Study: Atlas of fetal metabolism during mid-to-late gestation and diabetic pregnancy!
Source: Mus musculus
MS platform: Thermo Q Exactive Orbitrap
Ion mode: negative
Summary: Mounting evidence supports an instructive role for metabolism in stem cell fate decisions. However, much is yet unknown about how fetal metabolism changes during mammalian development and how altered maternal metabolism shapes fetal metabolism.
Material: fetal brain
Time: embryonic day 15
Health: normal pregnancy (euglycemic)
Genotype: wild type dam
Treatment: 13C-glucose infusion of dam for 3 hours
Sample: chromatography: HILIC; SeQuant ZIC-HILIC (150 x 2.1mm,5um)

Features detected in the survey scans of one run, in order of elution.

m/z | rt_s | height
294.0873 | 362 | 4.2e4
238.0064 | 362 | 3.9e4
378.1032 | 362 | 2.9e4
180.0013 | 362 | 2.8e4
156.0766 | 362 | 2.4e4
180.0400 | 362 | 2.2e4
180.0919 | 362 | 2.2e4
290.0874 | 362 | 1.9e4
86.0233 | 362 | 1.6e4
164.0374 | 365 | 2.2e5
159.0762 | 365 | 1.1e5
273.0279 | 365 | 9.8e4
135.0231 | 365 | 8.0e4
135.0439 | 365 | 6.9e4
220.0816 | 365 | 5.3e4
114.0405 | 365 | 4.5e4
338.0029 | 365 | 4.1e4
114.0183 | 365 | 3.5e4
331.0698 | 365 | 3.2e4
330.0662 | 365 | 2.7e4
324.0564 | 365 | 2.4e4
160.0602 | 365 | 2.4e4
193.0343 | 365 | 1.9e4
94.9760 | 365 | 1.8e4
174.0761 | 365 | 1.8e4
112.0390 | 365 | 1.4e4
341.1707 | 368 | 1.7e5
96.9760 | 368 | 9.8e4
141.0655 | 368 | 7.1e4
362.1017 | 368 | 5.8e4
236.0767 | 368 | 4.9e4
363.1529 | 368 | 4.9e4
356.0646 | 368 | 4.0e4
175.0714 | 368 | 3.9e4
339.1912 | 368 | 3.3e4
175.0237 | 368 | 2.7e4
232.0930 | 368 | 2.1e4
245.1135 | 371 | 1.1e5
327.1585 | 371 | 7.3e4
134.9879 | 371 | 5.1e4
361.1244 | 371 | 3.0e4
290.0606 | 371 | 3.0e4
159.0398 | 371 | 2.3e4
105.0542 | 371 | 2.1e4
200.0021 | 371 | 1.8e4
291.0647 | 371 | 1.8e4
207.0331 | 371 | 1.7e4
103.0022 | 374 | 1.9e5
158.1173 | 374 | 1.7e5
73.0281 | 374 | 1.3e5
365.1191 | 374 | 1.2e5
99.0437 | 374 | 1.1e5
141.0155 | 374 | 1.1e5
262.1290 | 374 | 8.9e4
347.1088 | 374 | 8.9e4
355.0510 | 374 | 8.5e4
185.0056 | 374 | 7.5e4
160.0966 | 374 | 6.7e4
325.0403 | 374 | 6.7e4
203.1027 | 374 | 5.9e4
347.0573 | 374 | 5.4e4
195.0739 | 374 | 4.1e4
178.1074 | 374 | 4.0e4
225.0372 | 374 | 3.9e4
184.9515 | 374 | 3.8e4
120.0652 | 374 | 3.3e4
204.0869 | 374 | 3.1e4
238.0497 | 374 | 2.9e4
334.1973 | 374 | 2.8e4
381.2232 | 374 | 2.7e4
161.0555 | 374 | 2.7e4
304.1009 | 374 | 2.3e4
201.1235 | 374 | 2.3e4
337.0405 | 374 | 2.3e4
135.0380 | 374 | 2.3e4
170.0811 | 374 | 1.8e4
309.0456 | 378 | 1.4e5
137.0327 | 378 | 8.5e4
326.0719 | 378 | 8.3e4
345.1029 | 378 | 5.9e4
154.0165 | 378 | 3.5e4
206.1021 | 378 | 3.0e4
191.0549 | 378 | 2.9e4
296.1342 | 378 | 2.9e4
403.0274 | 378 | 2.7e4
224.9982 | 378 | 2.6e4
356.1190 | 378 | 2.6e4
173.0808 | 378 | 2.5e4
209.0656 | 378 | 2.0e4
166.0764 | 378 | 1.9e4
205.1587 | 378 | 1.7e4
174.0395 | 381 | 1.7e5
303.0575 | 381 | 1.6e5
279.0522 | 381 | 1.3e5
135.0338 | 381 | 7.0e4
437.0689 | 381 | 6.0e4
315.0923 | 381 | 5.6e4
267.0246 | 381 | 4.5e4
335.0498 | 381 | 3.8e4
278.0557 | 381 | 3.3e4
157.0105 | 381 | 2.9e4
158.0446 | 381 | 2.8e4
406.1471 | 381 | 2.5e4
353.0887 | 381 | 2.0e4
293.0687 | 381 | 1.8e4
89.0414 | 381 | 1.5e4
166.0605 | 381 | 1.5e4
332.1245 | 381 | 1.4e4
323.0783 | 384 | 5.5e4
197.0211 | 384 | 3.7e4
94.9546 | 384 | 3.4e4
377.0574 | 384 | 2.8e4
80.9154 | 387 | 1.7e5
78.9174 | 387 | 1.6e5
307.0663 | 387 | 1.5e5
182.9379 | 387 | 1.4e5
359.0471 | 387 | 9.1e4
146.0808 | 387 | 8.9e4
142.9158 | 387 | 8.1e4
252.9347 | 387 | 7.5e4
140.9179 | 387 | 7.4e4
254.9325 | 387 | 7.0e4
184.9345 | 387 | 4.4e4
182.9799 | 387 | 3.8e4
158.9818 | 387 | 3.6e4
96.9569 | 387 | 3.0e4
209.0692 | 387 | 2.9e4
256.0587 | 387 | 2.5e4
166.0298 | 387 | 1.9e4
257.0763 | 387 | 1.3e4
205.0366 | 390 | 1.5e5
411.0813 | 390 | 1.1e5
198.0704 | 390 | 8.7e4
272.0537 | 390 | 7.4e4
269.9613 | 390 | 7.2e4
271.9592 | 390 | 6.6e4
260.9796 | 390 | 6.1e4
258.9816 | 390 | 5.6e4
282.1188 | 390 | 5.0e4
192.9871 | 390 | 3.5e4
303.0011 | 390 | 3.2e4
268.9296 | 390 | 2.9e4
274.0507 | 390 | 2.8e4
298.0228 | 390 | 2.5e4
378.0962 | 390 | 2.0e4
115.0022 | 393 | 1.4e5
254.8813 | 393 | 1.3e5
164.8348 | 393 | 9.2e4
312.9075 | 393 | 8.2e4
132.8665 | 393 | 7.8e4
330.9181 | 393 | 7.0e4
255.8215 | 393 | 5.7e4
357.0665 | 393 | 5.7e4
257.8185 | 393 | 5.4e4
201.8008 | 393 | 5.0e4
218.9398 | 393 | 3.8e4
134.8636 | 393 | 3.7e4
159.5411 | 393 | 3.6e4
218.0422 | 393 | 3.3e4
170.8321 | 393 | 3.3e4
314.9045 | 393 | 3.1e4
342.0734 | 393 | 2.8e4
270.9276 | 393 | 2.7e4
211.0824 | 393 | 2.7e4
193.8142 | 393 | 2.7e4
74.9605 | 393 | 2.5e4
220.9364 | 393 | 2.5e4
254.0327 | 393 | 2.3e4
252.8833 | 396 | 1.2e5
92.9266 | 396 | 1.1e5
94.9236 | 396 | 8.7e4
165.0327 | 396 | 6.2e4
96.9786 | 396 | 5.9e4
96.9428 | 396 | 4.7e4
239.1143 | 396 | 4.6e4
196.0639 | 396 | 4.4e4
224.0119 | 396 | 3.5e4
330.0599 | 396 | 3.3e4
96.9650 | 396 | 2.8e4
139.9831 | 396 | 2.5e4
130.9558 | 396 | 2.4e4
191.0086 | 396 | 2.3e4
322.0868 | 396 | 1.9e4
332.8586 | 396 | 1.9e4
227.0324 | 400 | 7.9e4
226.9036 | 400 | 7.8e4
325.0937 | 400 | 7.7e4
364.9839 | 400 | 6.9e4
227.0850 | 400 | 5.3e4
304.0152 | 400 | 4.9e4
134.8932 | 400 | 4.8e4
306.0120 | 400 | 3.5e4
369.0838 | 400 | 3.1e4
358.1247 | 400 | 2.8e4
229.0296 | 400 | 2.7e4
290.0875 | 403 | 2.3e5
286.9113 | 403 | 2.0e5
348.0862 | 403 | 1.9e5
185.0113 | 403 | 1.5e5
225.0645 | 403 | 1.4e5
326.0639 | 403 | 1.4e5
244.0221 | 403 | 1.3e5
209.9330 | 403 | 1.3e5
372.9698 | 403 | 1.1e5
344.0742 | 403 | 1.1e5
262.9953 | 403 | 1.0e5
260.9973 | 403 | 1.0e5
288.9084 | 403 | 9.0e4
118.0366 | 403 | 8.3e4
220.0573 | 403 | 7.9e4
227.0073 | 403 | 7.7e4
132.0652 | 403 | 7.0e4
280.1031 | 403 | 6.9e4
390.9804 | 403 | 6.6e4
245.0064 | 403 | 6.4e4
221.0517 | 403 | 6.3e4
211.9303 | 403 | 5.8e4
203.1028 | 403 | 5.5e4
262.0734 | 403 | 5.4e4
232.9237 | 403 | 5.3e4
118.0440 | 403 | 4.8e4
299.9918 | 403 | 4.7e4
382.9946 | 403 | 4.6e4
373.0979 | 403 | 4.2e4
269.0143 | 403 | 3.8e4
212.9273 | 403 | 3.4e4
379.0149 | 403 | 3.3e4
176.0553 | 403 | 2.9e4
170.9956 | 406 | 2.2e5
308.1148 | 406 | 2.0e5
118.0150 | 406 | 2.0e5
187.0907 | 406 | 1.8e5
247.0397 | 406 | 1.7e5
118.0451 | 406 | 1.4e5
178.0054 | 406 | 1.4e5
256.0489 | 406 | 1.3e5
300.0012 | 406 | 1.2e5
112.9865 | 406 | 1.1e5
305.0441 | 406 | 1.0e5
192.0502 | 406 | 9.9e4
311.1077 | 406 | 9.3e4
321.0483 | 406 | 9.1e4
245.0943 | 406 | 7.4e4
363.0216 | 406 | 7.1e4
381.0836 | 406 | 6.6e4
371.1352 | 406 | 6.1e4
418.1111 | 406 | 5.8e4
285.0448 | 406 | 5.7e4
114.0294 | 406 | 5.6e4
130.0132 | 406 | 5.2e4
246.0190 | 406 | 4.6e4
184.0807 | 406 | 4.5e4
174.0072 | 406 | 4.1e4
214.9955 | 406 | 3.7e4
88.0026 | 406 | 3.6e4
222.0643 | 406 | 3.6e4
247.0033 | 406 | 3.0e4
72.9916 | 406 | 2.8e4
215.0553 | 406 | 2.7e4
228.9006 | 406 | 2.6e4
186.1127 | 406 | 2.1e4
377.0010 | 409 | 2.3e5
74.0233 | 409 | 2.1e5
399.0938 | 409 | 2.0e5
72.0077 | 409 | 2.0e5
276.0942 | 409 | 1.9e5
144.0050 | 409 | 1.8e5
381.0302 | 409 | 1.7e5
395.0114 | 409 | 1.6e5
195.0407 | 409 | 1.4e5
391.1083 | 409 | 1.4e5
328.1240 | 409 | 1.3e5
369.0151 | 409 | 1.2e5
133.0507 | 409 | 9.6e4
158.0422 | 409 | 9.5e4
318.0116 | 409 | 9.3e4
384.1185 | 409 | 9.0e4
321.0963 | 409 | 8.8e4
298.0286 | 409 | 8.4e4
377.1293 | 409 | 8.0e4
274.1767 | 409 | 7.6e4
306.1493 | 409 | 7.6e4
195.0822 | 409 | 7.4e4
329.1374 | 409 | 7.3e4
247.0495 | 409 | 7.3e4
210.0326 | 409 | 7.2e4
300.1196 | 409 | 7.1e4
209.0655 | 409 | 7.0e4
226.9564 | 409 | 6.7e4
391.1350 | 409 | 6.5e4
298.1136 | 409 | 6.4e4
119.0467 | 409 | 6.0e4
140.0315 | 409 | 5.5e4
249.0560 | 409 | 5.4e4
195.0865 | 409 | 5.2e4
376.0046 | 409 | 5.0e4
270.0283 | 409 | 4.8e4
344.1092 | 409 | 4.7e4
395.0623 | 409 | 4.7e4
202.0319 | 409 | 4.7e4
227.0418 | 409 | 2.7e4
228.9535 | 409 | 2.2e4
115.0022 | 413 | 2.4e5
309.0932 | 413 | 1.8e5
401.0561 | 413 | 1.8e5
431.1029 | 413 | 1.4e5
433.1120 | 413 | 1.1e5
366.1200 | 413 | 8.7e4
201.0701 | 413 | 8.1e4
198.0601 | 413 | 7.5e4
449.1137 | 413 | 7.2e4
177.0393 | 413 | 7.1e4
314.1019 | 413 | 6.5e4
398.0975 | 413 | 5.4e4
405.0875 | 413 | 4.8e4
429.1511 | 413 | 4.5e4
229.0829 | 413 | 4.0e4
118.0317 | 413 | 4.0e4
182.9969 | 413 | 4.0e4
143.0336 | 413 | 3.5e4
343.0501 | 413 | 3.4e4
327.0860 | 413 | 2.9e4
306.0856 | 415 | 2.1e5
314.0181 | 415 | 2.0e5
521.0319 | 415 | 1.7e5
118.0631 | 415 | 1.6e5
118.0830 | 415 | 1.5e5
149.0441 | 415 | 1.4e5
195.1213 | 415 | 1.4e5
195.0783 | 415 | 1.4e5
443.1199 | 415 | 1.3e5
231.0978 | 415 | 1.1e5
286.9773 | 415 | 7.8e4
90.9699 | 415 | 5.6e4
313.0033 | 415 | 4.1e4
138.0182 | 415 | 3.2e4
320.0647 | 419 | 2.0e5
76.9686 | 419 | 1.4e5
183.0299 | 419 | 1.4e5
334.0804 | 419 | 1.2e5
168.0419 | 419 | 9.5e4
369.0665 | 419 | 5.9e4
999.1081 | 422 | 1.9e5
254.0332 | 422 | 8.5e4
226.0476 | 425 | 1.2e5
207.9887 | 425 | 9.9e4
294.0282 | 425 | 8.8e4
91.2423 | 425 | 7.8e4
631.1394 | 428 | 2.3e5
167.9960 | 428 | 1.7e5
125.9859 | 428 | 1.5e5
334.0441 | 428 | 1.1e5
304.0698 | 428 | 1.1e5
81.9514 | 428 | 1.0e5
299.1006 | 428 | 9.5e4
236.0039 | 428 | 9.3e4
93.9711 | 428 | 5.4e4
145.0489 | 428 | 5.2e4
596.0832 | 431 | 1.9e5
278.9977 | 431 | 1.7e5
183.0275 | 431 | 1.5e5
632.1155 | 431 | 1.4e5
721.0976 | 431 | 1.3e5
126.0390 | 431 | 1.1e5
253.0127 | 431 | 7.5e4
128.0009 | 431 | 6.7e4
637.1945 | 431 | 5.9e4
333.0598 | 431 | 4.5e4
341.0716 | 431 | 4.5e4
249.0622 | 434 | 2.4e5
88.0474 | 434 | 2.2e5
88.0293 | 434 | 2.0e5
88.0605 | 434 | 1.8e5
130.0994 | 434 | 1.5e5
182.9879 | 434 | 1.4e5
423.0942 | 434 | 1.4e5
331.5541 | 434 | 9.5e4
311.0614 | 434 | 9.2e4
149.9853 | 434 | 8.9e4
363.0731 | 434 | 8.6e4
128.0061 | 434 | 8.4e4
129.0552 | 434 | 6.5e4
425.0531 | 437 | 2.3e5
277.0581 | 437 | 2.1e5
248.9187 | 437 | 2.1e5
88.0418 | 437 | 2.0e5
761.1884 | 437 | 1.8e5
124.0276 | 437 | 1.8e5
182.8969 | 437 | 1.8e5
71.0124 | 437 | 1.5e5
402.1632 | 437 | 1.2e5
727.1523 | 437 | 1.2e5
89.0360 | 437 | 1.0e5
78.9570 | 437 | 7.5e4
272.0824 | 437 | 7.1e4
413.1553 | 437 | 6.9e4
912.1298 | 437 | 6.6e4
346.1231 | 437 | 6.1e4
73.5672 | 437 | 5.9e4
892.2563 | 437 | 5.5e4
